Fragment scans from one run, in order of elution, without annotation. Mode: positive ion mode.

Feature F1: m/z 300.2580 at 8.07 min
++++ (70-100%)	100.074 / 100.080
++ (10-30%)	282.275 / 282.292
+ (0-10%)	81.068 / 88.078 / 101.080 / 104.075 / 157.093 / 157.104 / 158.109 / 163.083 / 188.119 / 205.124 / 213.094 / 259.188 / 282.232 / 283.276

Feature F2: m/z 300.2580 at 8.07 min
++++ (70-100%)	100.076
++ (10-30%)	282.279
+ (0-10%)	86.066 / 101.081 / 126.990 / 131.082 / 135.115 / 146.104 / 159.114 / 199.136 / 205.127 / 207.103 / 212.173 / 235.059 / 243.095 / 244.167 / 283.217 / 285.086

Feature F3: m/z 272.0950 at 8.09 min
++++ (70-100%)	167.074 / 196.114 / 198.103 / 212.109
+++ (30-70%)	115.051 / 130.080 / 131.056 / 153.073 / 155.054 / 165.062 / 172.118 / 179.070 / 185.088 / 194.098 / 195.083 / 195.109 / 212.126 / 232.168

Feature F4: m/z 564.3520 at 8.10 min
++++ (70-100%)	331.182
+++ (30-70%)	167.073 / 189.162 / 212.142 / 219.135 / 225.075 / 231.144 / 240.105 / 255.037 / 260.069 / 291.151 / 295.096 / 412.691 / 441.806 / 469.261 / 500.068 / 523.294 / 547.263

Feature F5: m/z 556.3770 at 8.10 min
++++ (70-100%)	115.075 / 175.134
+++ (30-70%)	97.073 / 99.076 / 115.081 / 117.097 / 186.103 / 317.126 / 459.194 / 511.323
++ (10-30%)	243.175 / 270.156 / 313.218 / 400.211 / 403.219 / 426.156 / 497.320 / 516.192

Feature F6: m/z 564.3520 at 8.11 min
++++ (70-100%)	275.118 / 367.203 / 411.212 / 441.793 / 523.175 / 523.311 / 524.268
+++ (30-70%)	154.051 / 217.191 / 225.198 / 288.142 / 361.079 / 361.187 / 377.179 / 501.268 / 506.108 / 529.364 / 536.270

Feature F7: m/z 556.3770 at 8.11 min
++++ (70-100%)	115.082 / 175.138
+++ (30-70%)	117.087 / 117.098 / 220.137 / 221.091 / 259.098 / 395.172 / 458.293 / 515.106 / 530.873 / 556.381
++ (10-30%)	115.076 / 276.143 / 339.245 / 465.112 / 515.305 / 515.347

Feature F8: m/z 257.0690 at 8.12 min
++++ (70-100%)	225.075
+++ (30-70%)	211.058 / 229.159 / 240.096
++ (10-30%)	131.087 / 160.123 / 197.042 / 211.065 / 226.086
+ (0-10%)	95.089 / 121.107 / 141.078 / 197.051 / 199.123 / 226.072 / 239.165 / 240.113 / 241.105

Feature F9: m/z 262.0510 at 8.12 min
++++ (70-100%)	247.060
++ (10-30%)	121.113 / 139.018 / 147.117 / 155.091 / 187.147 / 189.073 / 203.089 / 221.094 / 222.188 / 234.121 / 245.133 / 245.142 / 246.045
+ (0-10%)	160.118 / 165.101 / 175.079 / 205.099

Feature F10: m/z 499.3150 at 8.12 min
++++ (70-100%)	201.062 / 304.194 / 459.120 / 464.297 / 488.205
+++ (30-70%)	133.100 / 277.161 / 302.208 / 334.064 / 337.114 / 365.309 / 429.754 / 431.247 / 458.193 / 458.322 / 459.180 / 463.295 / 483.313

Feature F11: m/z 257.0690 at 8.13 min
++++ (70-100%)	225.079 / 240.095
+++ (30-70%)	211.061 / 225.070 / 229.164
++ (10-30%)	145.108 / 173.139 / 188.109 / 226.073 / 226.089 / 229.088 / 239.153 / 240.112 / 241.095
+ (0-10%)	155.071 / 197.039 / 221.897 / 242.104

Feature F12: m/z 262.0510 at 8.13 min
++++ (70-100%)	247.059
++ (10-30%)	77.038 / 100.962 / 189.077 / 203.095 / 206.100 / 219.128 / 220.087 / 229.106 / 233.111 / 245.140 / 248.146 / 248.168
+ (0-10%)	121.061 / 135.087 / 161.051 / 175.051 / 248.100

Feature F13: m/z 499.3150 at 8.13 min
++++ (70-100%)	463.300
+++ (30-70%)	107.094 / 115.060 / 136.113 / 211.070 / 230.101 / 289.146 / 356.155 / 370.982 / 419.228 / 464.287
++ (10-30%)	213.175 / 299.184 / 336.666 / 343.182 / 344.266 / 369.236 / 383.182

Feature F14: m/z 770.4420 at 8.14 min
++++ (70-100%)	770.450
+++ (30-70%)	134.061 / 152.071
+ (0-10%)	106.069 / 116.055 / 135.062 / 153.074 / 266.097 / 266.107 / 269.195 / 469.346 / 601.366 / 602.395 / 619.379 / 619.395 / 620.397 / 638.407 / 639.421

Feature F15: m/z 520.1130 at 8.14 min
++++ (70-100%)	325.126
++ (10-30%)	323.152
+ (0-10%)	113.066 / 154.986 / 155.001 / 263.063 / 281.201 / 292.114 / 323.138 / 326.126 / 326.140 / 326.152 / 366.159 / 367.156 / 438.151 / 441.342 / 492.876 / 503.343

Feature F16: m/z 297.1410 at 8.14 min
++++ (70-100%)	177.131
+++ (30-70%)	121.101 / 152.112
++ (10-30%)	119.086 / 135.082 / 135.124 / 149.097 / 159.113 / 159.126 / 163.112 / 163.122 / 178.143 / 188.122 / 205.126 / 206.125 / 237.159 / 255.180 / 279.197

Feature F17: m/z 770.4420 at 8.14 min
++++ (70-100%)	152.071 / 770.447
+++ (30-70%)	134.061
+ (0-10%)	106.064 / 116.054 / 135.061 / 135.070 / 153.076 / 266.106 / 601.378 / 619.385 / 619.406 / 620.393 / 621.410 / 638.404 / 639.406

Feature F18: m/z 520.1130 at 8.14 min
++++ (70-100%)	325.128
++ (10-30%)	154.989 / 323.150 / 326.128
+ (0-10%)	156.005 / 160.075 / 171.079 / 234.121 / 234.164 / 251.091 / 251.109 / 286.190 / 292.111 / 303.108 / 326.158 / 366.153 / 479.140 / 492.087

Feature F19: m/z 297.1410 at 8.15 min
++++ (70-100%)	177.125 / 177.135
+++ (30-70%)	93.071 / 100.115 / 124.116 / 152.104 / 152.111 / 159.122 / 163.114 / 205.124
++ (10-30%)	55.056 / 107.092 / 121.102 / 126.002 / 135.084 / 143.069 / 147.119 / 195.121

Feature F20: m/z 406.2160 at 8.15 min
++++ (70-100%)	265.146
+++ (30-70%)	205.123 / 251.130
++ (10-30%)	163.113 / 177.126 / 191.103 / 191.113 / 219.102 / 223.134 / 233.119 / 237.150
+ (0-10%)	206.129 / 209.150 / 252.131 / 252.143 / 266.146 / 269.179 / 297.171

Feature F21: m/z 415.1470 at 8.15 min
++++ (70-100%)	119.088 / 250.056
+++ (30-70%)	82.987 / 110.041 / 120.050 / 133.099 / 158.898 / 160.051 / 169.108 / 171.066 / 173.105 / 180.183 / 194.095 / 272.129 / 281.145 / 317.189 / 371.170 / 379.178

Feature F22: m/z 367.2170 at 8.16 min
++++ (70-100%)	117.084 / 179.073 / 221.133 / 327.201
+++ (30-70%)	107.085 / 160.998 / 243.174 / 249.100 / 294.052 / 350.193
++ (10-30%)	172.081 / 189.136 / 209.089 / 245.138 / 289.035 / 326.226 / 327.186 / 336.152

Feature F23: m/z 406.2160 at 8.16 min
++++ (70-100%)	265.144
+++ (30-70%)	191.106 / 205.125 / 237.148 / 251.130
++ (10-30%)	163.111 / 219.101 / 223.130 / 266.151
+ (0-10%)	163.122 / 177.129 / 206.133 / 219.142 / 223.147 / 233.117 / 237.159 / 252.140 / 255.159

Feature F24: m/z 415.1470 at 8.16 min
++++ (70-100%)	155.093 / 341.152
+++ (30-70%)	145.000 / 265.187 / 270.143 / 275.173 / 289.156 / 299.118 / 317.216 / 321.260 / 323.218 / 334.850 / 375.234 / 384.121 / 398.278
++ (10-30%)	91.062 / 296.169 / 334.214

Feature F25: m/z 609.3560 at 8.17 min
++++ (70-100%)	395.177 / 426.298
+++ (30-70%)	201.116 / 219.103 / 305.222 / 320.200 / 333.181 / 335.164 / 355.255 / 466.170 / 470.340 / 546.138 / 549.321 / 557.039 / 580.785 / 592.281 / 593.169 / 600.304

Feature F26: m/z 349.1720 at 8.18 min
++++ (70-100%)	289.180
++ (10-30%)	123.120 / 259.170 / 290.185 / 331.191
+ (0-10%)	109.101 / 121.026 / 147.047 / 165.056 / 181.086 / 182.093 / 219.139 / 235.095 / 243.171 / 271.167 / 271.179 / 303.199 / 332.194

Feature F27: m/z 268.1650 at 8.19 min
++++ (70-100%)	252.096
++ (10-30%)	224.063 / 224.074 / 237.071
+ (0-10%)	95.091 / 107.092 / 155.041 / 163.115 / 171.107 / 172.125 / 185.134 / 196.118 / 209.127 / 211.142 / 212.111 / 237.085 / 250.160 / 251.090

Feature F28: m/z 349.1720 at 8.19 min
++++ (70-100%)	289.181
+++ (30-70%)	331.192
++ (10-30%)	123.118 / 259.171 / 290.184
+ (0-10%)	109.100 / 109.108 / 124.119 / 163.076 / 165.054 / 165.064 / 181.091 / 197.096 / 219.140 / 259.184 / 261.187 / 271.170 / 319.195

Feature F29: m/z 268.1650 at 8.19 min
++++ (70-100%)	237.077 / 252.102
+++ (30-70%)	252.093
++ (10-30%)	137.138 / 171.104 / 224.059 / 251.090
+ (0-10%)	81.070 / 95.088 / 160.117 / 163.114 / 198.135 / 210.126 / 211.115 / 211.132 / 213.083 / 226.063 / 238.164

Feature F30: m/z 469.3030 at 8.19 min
++++ (70-100%)	469.303
++ (10-30%)	114.967 / 147.117 / 161.092 / 205.161 / 213.125 / 307.152 / 343.169 / 367.216 / 373.262 / 385.283 / 389.273 / 393.226 / 407.247 / 407.280 / 421.328 / 429.203 / 429.239

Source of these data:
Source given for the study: cover crops
Preparation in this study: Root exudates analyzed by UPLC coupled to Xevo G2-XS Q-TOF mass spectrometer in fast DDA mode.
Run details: material: root exudate
Data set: CoverCrop RootExudates LCMS/MS DDA
